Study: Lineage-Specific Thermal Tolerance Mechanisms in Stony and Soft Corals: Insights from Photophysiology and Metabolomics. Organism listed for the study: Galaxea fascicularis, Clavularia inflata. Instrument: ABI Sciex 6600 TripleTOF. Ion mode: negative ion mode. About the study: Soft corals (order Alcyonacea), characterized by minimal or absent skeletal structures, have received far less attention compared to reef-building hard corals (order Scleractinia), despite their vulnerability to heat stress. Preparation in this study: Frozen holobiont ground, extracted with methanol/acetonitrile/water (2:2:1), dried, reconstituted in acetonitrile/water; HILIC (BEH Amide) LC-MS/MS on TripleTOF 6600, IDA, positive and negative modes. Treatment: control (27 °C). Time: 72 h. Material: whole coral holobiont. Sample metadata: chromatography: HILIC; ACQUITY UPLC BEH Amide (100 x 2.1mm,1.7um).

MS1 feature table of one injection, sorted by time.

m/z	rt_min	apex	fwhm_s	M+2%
124.999	1.65	1.3e6	46	-
574.288	1.65	1.3e6	6	-
446.268	1.65	1.1e6	13	-
475.295	1.65	8.9e5	14	-
448.284	1.65	8.3e5	13	-
927.512	1.65	7.8e5	11	-
239.068	1.65	6.6e5	7	-
305.176	1.66	6.7e6	20	-
838.617	1.66	2.3e6	13	61
643.418	1.66	1.1e6	5	-
352.104	1.66	9.6e5	19	-
451.283	1.66	7.0e5	13	-
965.501	1.66	6.4e5	9	-
576.439	1.66	6.3e5	3	-
588.449	1.66	6.2e5	8	-
462.300	1.67	6.9e6	23	-
216.088	1.67	4.0e6	17	-
635.413	1.67	2.8e6	7	-
367.249	1.67	2.6e6	8	-
182.049	1.67	1.2e6	5	-
254.034	1.67	1.2e6	15	-
86.001	1.67	1.1e6	7	-
841.603	1.67	8.5e5	23	-
558.402	1.68	7.8e6	7	-
615.302	1.68	2.5e6	7	-
541.269	1.68	2.2e6	13	-
280.119	1.68	1.6e6	20	-
251.202	1.68	1.4e6	8	-
227.202	1.68	1.3e6	7	-
322.923	1.68	1.3e6	22	-
261.186	1.68	1.1e6	18	-
570.401	1.68	7.6e5	4	-
379.115	1.68	6.6e5	8	-
621.398	1.69	1.2e6	7	-
173.036	1.69	1.1e6	26	-
319.924	1.69	7.9e5	11	-
181.016	1.69	6.3e5	11	-
171.103	1.71	9.2e6	8	-
676.428	1.71	4.3e6	5	-
347.259	1.71	1.7e6	7	-
594.378	1.71	9.2e5	9	-
383.280	1.71	6.5e5	5	-
365.270	1.72	6.3e6	7	-
149.036	1.72	1.4e6	11	-
662.413	1.73	5.0e6	6	-
333.058	1.73	1.0e6	9	-
249.186	1.73	9.0e5	9	-
406.126	1.73	8.6e5	18	-
607.382	1.74	7.6e6	7	-
1033.537	1.74	2.3e6	13	-
1031.522	1.74	1.4e6	13	-
708.510	1.74	1.3e6	14	-
580.363	1.75	6.1e6	8	29
885.606	1.75	1.9e6	13	-
1057.538	1.75	1.8e6	14	-
72.045	1.75	1.1e6	5	-
163.051	1.75	7.0e5	13	-
1061.561	1.75	6.6e5	7	-
141.031	1.76	3.1e6	16	-
870.586	1.76	2.7e6	13	-
735.534	1.76	2.5e6	15	-
795.612	1.76	1.7e6	13	-
709.517	1.76	1.3e6	24	-
721.519	1.76	8.5e5	10	-
176.010	1.76	6.5e5	15	-
223.036	1.76	6.2e5	8	-
898.618	1.77	1.2e7	15	-
779.583	1.77	1.8e6	14	-
104.025	1.77	1.4e6	49	-
722.524	1.77	1.2e6	12	-
896.603	1.77	8.4e5	11	-
765.567	1.77	8.0e5	9	-
1036.555	1.77	7.6e5	7	-
266.034	1.77	6.5e5	13	-
196.011	1.78	8.0e6	12	-
884.603	1.78	3.8e6	13	-
290.052	1.78	2.7e6	12	-
1059.552	1.78	2.2e6	15	-
478.365	1.78	1.6e6	10	-
76.012	1.78	1.5e6	19	-
157.012	1.78	9.2e5	9	-
652.418	1.78	8.8e5	9	-
707.503	1.78	8.1e5	6	-
740.522	1.78	7.5e5	9	-
831.568	1.78	7.2e5	7	-
136.052	1.78	7.2e5	13	-
327.218	1.78	7.0e5	3	-
593.366	1.78	6.2e5	3	-
274.057	1.79	1.0e7	10	-
530.370	1.79	2.3e6	8	-
634.381	1.79	2.3e6	5	-
127.999	1.79	1.1e6	34	-
767.580	1.79	9.6e5	21	-
636.396	1.79	8.1e5	9	-
345.094	1.79	7.9e5	4	-
816.549	1.79	7.1e5	8	-
710.522	1.79	6.3e5	18	-
393.192	1.79	6.3e5	5	-
385.125	1.81	1.0e7	20	-
794.608	1.81	2.8e6	15	-
241.083	1.81	2.0e6	7	-
433.309	1.81	1.0e6	14	-
85.008	1.81	8.5e5	9	-
259.170	1.81	8.3e5	6	-
246.062	1.81	7.1e5	17	-
667.334	1.81	7.0e5	4	-
394.126	1.81	6.5e5	11	-
930.609	1.82	8.9e5	11	-
552.331	1.82	8.1e5	17	-
584.376	1.82	6.9e5	6	-
211.134	1.82	6.5e5	3	-
165.031	1.82	6.3e5	7	-
641.319	1.83	2.3e6	6	-
766.577	1.83	1.9e6	24	-
533.408	1.83	1.1e6	3	-
302.221	1.83	9.0e5	9	-
94.030	1.83	8.0e5	24	-
336.226	1.83	7.1e5	15	-
240.028	1.83	6.3e5	4	-
437.304	1.84	1.1e7	9	-
201.150	1.84	3.9e6	4	-
117.021	1.84	3.3e6	68	-
903.604	1.84	2.3e6	12	-
369.131	1.84	1.9e6	15	-
308.062	1.84	1.5e6	14	-
537.307	1.84	1.1e6	6	-
275.060	1.84	1.0e6	9	-
413.158	1.84	9.4e5	17	-
193.087	1.85	1.7e6	9	-
367.115	1.85	1.6e6	32	-
753.563	1.85	9.9e5	26	-
826.597	1.85	9.5e5	21	-
764.561	1.85	7.4e5	7	-
149.097	1.86	2.0e6	7	-
545.253	1.86	1.8e6	6	-
798.589	1.86	8.6e5	9	-
147.031	1.86	7.4e5	23	-
613.287	1.87	9.1e6	6	-
902.600	1.87	3.6e6	13	-
615.302	1.87	2.4e6	6	-
505.375	1.87	2.1e6	5	-
569.298	1.87	1.9e6	5	-
552.228	1.87	1.6e6	11	-
450.334	1.87	1.5e6	9	-
565.396	1.87	9.5e5	3	-
548.381	1.87	7.7e5	3	-
509.276	1.88	4.2e6	7	-
552.282	1.88	3.1e6	7	-
273.186	1.88	3.1e6	7	-
165.990	1.88	2.3e6	22	-
739.516	1.88	1.4e6	10	-
95.050	1.88	1.1e6	6	-
859.613	1.88	1.0e6	20	-
253.093	1.89	5.9e6	7	-
706.475	1.89	1.9e6	5	-
355.078	1.89	1.2e6	5	-
627.285	1.89	1.1e6	9	-
277.218	1.89	9.8e5	11	-
172.063	1.89	9.3e5	14	-
694.494	1.89	8.2e5	11	-
953.527	1.89	7.3e5	6	-
337.899	1.90	1.2e7	17	-
170.997	1.90	1.2e7	13	-
95.952	1.90	1.2e7	3	-
71.014	1.90	1.1e7	3	-
236.990	1.90	5.4e6	46	-
423.289	1.90	3.1e6	7	-
914.658	1.90	3.0e6	5	-
212.956	1.90	1.6e6	17	-
260.942	1.90	1.5e6	17	-
245.963	1.90	1.4e6	10	-
842.597	1.90	6.8e5	11	-
900.640	1.92	5.2e6	7	-
810.646	1.92	4.5e6	6	-
602.464	1.92	3.5e6	7	-
818.592	1.92	2.9e6	8	-
306.082	1.92	2.6e6	9	-
214.954	1.92	1.9e6	16	-
409.273	1.92	1.7e6	4	-
692.460	1.92	1.5e6	7	-
511.292	1.92	1.5e6	7	-
237.052	1.92	1.2e6	56	-
525.271	1.92	1.1e6	8	-
342.894	1.92	1.0e6	11	-
554.298	1.92	1.0e6	5	-
248.582	1.92	9.9e5	8	-
784.574	1.92	7.4e5	17	-
796.631	1.93	9.2e6	5	16
152.986	1.93	5.8e6	7	-
309.207	1.93	3.6e6	5	-
517.305	1.93	2.9e6	6	-
193.000	1.93	1.8e6	61	-
263.031	1.93	1.7e6	14	-
483.274	1.93	1.5e6	16	-
638.433	1.93	1.4e6	7	-
308.195	1.93	1.3e6	5	-
319.155	1.93	1.2e6	7	-
289.913	1.94	9.3e6	16	-
349.202	1.94	5.2e6	10	-
335.223	1.94	4.0e6	14	-
337.239	1.94	2.6e6	4	-
378.094	1.94	2.4e6	13	-
267.983	1.94	2.4e6	9	-
845.613	1.94	1.8e6	7	-
820.591	1.94	1.7e6	6	-
338.902	1.94	1.5e6	15	-
181.062	1.94	1.3e6	9	-
319.228	1.94	1.2e6	3	-
872.610	1.95	5.8e6	7	-
588.449	1.95	5.6e6	7	-
323.099	1.95	4.0e6	9	-
265.056	1.95	2.3e6	7	-
341.902	1.95	2.2e6	15	-
819.596	1.95	2.1e6	5	-
186.031	1.95	1.8e6	24	-
209.082	1.95	1.7e6	3	-
208.046	1.95	1.7e6	8	-
86.958	1.95	1.5e6	5	-
497.148	1.95	1.5e6	5	-
409.296	1.95	1.4e6	3	-
381.097	1.95	1.3e6	17	-
602.552	1.95	1.2e6	4	-
138.971	1.95	1.2e6	14	-
86.001	1.95	1.1e6	20	-
345.171	1.95	1.1e6	12	-
261.007	1.95	8.9e5	24	-
326.883	1.95	8.8e5	13	-
136.991	1.96	1.1e7	7	-
89.024	1.96	9.8e6	11	-
125.024	1.96	7.4e6	11	-
307.192	1.96	5.7e6	7	-
259.170	1.96	4.8e6	5	-
891.292	1.96	4.7e6	5	-
323.186	1.96	4.7e6	7	-
207.051	1.96	4.4e6	7	-
115.040	1.96	3.7e6	13	-
392.147	1.96	3.7e6	12	-
234.062	1.96	2.5e6	7	-
277.068	1.96	2.4e6	8	-
535.304	1.96	2.3e6	18	-
407.281	1.96	2.1e6	5	-
88.004	1.96	2.0e6	50	-
248.963	1.96	1.7e6	17	-
181.042	1.96	1.6e6	5	-
81.035	1.96	1.2e6	11	-
647.405	1.96	1.1e6	12	-
721.405	1.96	1.1e6	3	-
494.240	1.97	9.2e6	3	-
694.221	1.97	7.8e6	5	16
243.175	1.97	7.3e6	3	-
160.038	1.97	6.9e6	9	-
119.976	1.97	6.6e6	13	-
85.029	1.97	6.4e6	14	-
610.407	1.97	4.7e6	9	31
79.957	1.97	4.3e6	5	-
637.429	1.97	4.1e6	7	-
365.197	1.97	3.5e6	13	-
1088.364	1.97	3.2e6	4	-
309.058	1.97	2.6e6	12	-
269.981	1.97	2.6e6	8	-
303.160	1.97	2.5e6	6	-
235.057	1.97	2.4e6	7	-
492.225	1.97	2.4e6	5	-
241.160	1.97	2.1e6	7	-
331.192	1.97	1.8e6	9	-
363.181	1.97	1.7e6	8	-
637.472	1.97	1.6e6	11	-
157.014	1.97	1.4e6	13	-
617.439	1.97	1.4e6	4	-
594.342	1.97	1.4e6	8	-
215.056	1.97	1.3e6	10	-
83.014	1.98	7.3e6	11	-
664.428	1.98	6.6e6	6	-
464.386	1.98	5.1e6	7	-
754.585	1.98	4.3e6	5	-
437.375	1.98	4.3e6	7	-
540.283	1.98	3.8e6	10	-
367.213	1.98	3.7e6	13	-
347.186	1.98	3.5e6	26	-
633.215	1.98	2.9e6	6	-
432.109	1.98	2.8e6	16	-
766.539	1.98	2.1e6	14	-
211.098	1.98	1.9e6	11	-
167.036	1.98	1.8e6	14	-
209.118	1.98	1.8e6	4	-
268.086	1.98	1.7e6	8	-
381.265	1.98	1.4e6	6	-
653.450	1.98	1.0e6	5	-
149.036	1.98	8.5e5	5	-
95.014	1.99	5.3e6	11	-
259.061	1.99	4.4e6	8	-
830.564	1.99	4.4e6	6	-
275.077	1.99	4.0e6	11	-
325.202	1.99	3.1e6	8	-
423.359	1.99	3.0e6	7	-
431.168	1.99	2.5e6	8	-
284.045	1.99	2.4e6	13	-
223.076	1.99	2.3e6	7	-
269.212	1.99	1.9e6	21	-
183.048	1.99	1.7e6	8	-
99.045	1.99	1.6e6	11	-
519.357	1.99	1.6e6	5	-
617.220	1.99	1.5e6	5	-
278.047	1.99	1.4e6	5	-
694.406	1.99	1.3e6	5	-
231.087	1.99	9.3e5	5	-
740.569	2.00	5.5e6	5	-
155.035	2.00	1.7e6	13	-
300.087	2.00	1.6e6	9	-
124.040	2.00	1.4e6	39	-
830.288	2.00	1.3e6	3	-
123.020	2.00	9.4e5	47	-
436.355	2.01	6.0e6	9	-
572.417	2.01	2.3e6	5	-
450.370	2.01	2.3e6	7	-
596.394	2.01	1.9e6	5	-
197.118	2.01	1.6e6	3	-
623.413	2.01	1.5e6	5	-
245.067	2.01	1.2e6	8	-
98.956	2.01	1.1e6	6	-
287.078	2.01	1.1e6	7	-
625.418	2.01	1.1e6	7	-
677.370	2.01	8.8e5	6	-
619.373	2.03	7.4e6	14	-
132.045	2.03	6.1e6	15	-
358.162	2.03	4.3e6	9	-
570.401	2.03	4.0e6	4	-
306.092	2.03	3.6e6	9	-
306.120	2.03	3.1e6	9	-
762.530	2.03	2.1e6	5	-
202.072	2.03	2.1e6	9	-
162.056	2.03	1.9e6	11	-
84.009	2.03	1.6e6	22	-
515.362	2.03	1.6e6	5	-
240.074	2.03	1.5e6	9	-
80.729	2.03	1.4e6	3	-
816.549	2.03	1.3e6	6	-
197.013	2.03	1.1e6	12	-
367.114	2.03	1.0e6	3	-
232.009	2.03	9.6e5	17	-
201.990	2.03	7.9e5	11	-
582.378	2.04	9.8e6	5	33
478.331	2.04	9.3e6	9	-
609.397	2.04	8.7e6	5	-
409.344	2.04	7.0e6	7	-
315.197	2.04	5.6e6	8	-
135.045	2.04	5.6e6	7	-
589.408	2.04	5.0e6	5	-
333.207	2.04	4.4e6	22	-
273.073	2.04	3.2e6	10	-
544.386	2.04	3.0e6	6	-
321.171	2.04	2.8e6	15	-
635.221	2.04	2.3e6	20	-
383.244	2.04	2.0e6	3	-
189.129	2.04	1.8e6	5	-
271.228	2.04	1.8e6	20	-
147.031	2.04	1.4e6	17	-
200.068	2.04	1.4e6	20	-
297.171	2.04	1.3e6	3	-
681.263	2.04	1.3e6	8	-
198.041	2.04	1.1e6	30	-
97.004	2.04	9.7e5	22	-
167.046	2.04	9.5e5	5	-
151.026	2.04	9.1e5	21	-
216.998	2.05	9.0e6	17	-
150.056	2.05	4.3e6	19	-
491.326	2.05	4.0e6	10	-
121.030	2.05	2.6e6	19	-
233.118	2.05	2.3e6	6	-
169.087	2.05	2.2e6	8	-
271.207	2.05	2.0e6	9	-
342.167	2.05	1.5e6	13	-
96.977	2.05	1.5e6	15	-
471.075	2.05	1.3e6	7	-
124.999	2.05	1.3e6	46	-
107.050	2.05	1.2e6	15	-
522.274	2.05	1.1e6	20	-
406.126	2.05	9.5e5	8	-
200.057	2.05	9.3e5	38	-
200.986	2.06	1.0e7	17	-
195.103	2.06	8.4e6	6	-
246.016	2.06	7.6e6	17	-
244.009	2.06	2.9e6	12	-
213.113	2.06	1.8e6	8	-
783.538	2.06	1.3e6	16	-
127.974	2.06	9.8e5	5	-
605.358	2.06	9.4e5	10	-
231.016	2.07	2.1e6	19	-
464.315	2.07	1.6e6	11	-
334.211	2.07	1.0e6	8	-
506.325	2.07	8.1e5	9	-
214.018	2.08	5.3e6	16	-
421.273	2.08	3.4e6	16	-
1071.562	2.08	3.3e6	16	-
393.192	2.08	2.1e6	15	-
698.522	2.08	1.7e6	4	-
80.965	2.08	1.1e6	18	-
150.032	2.08	1.1e6	18	-
381.228	2.08	1.1e6	10	-
244.029	2.08	1.0e6	10	-
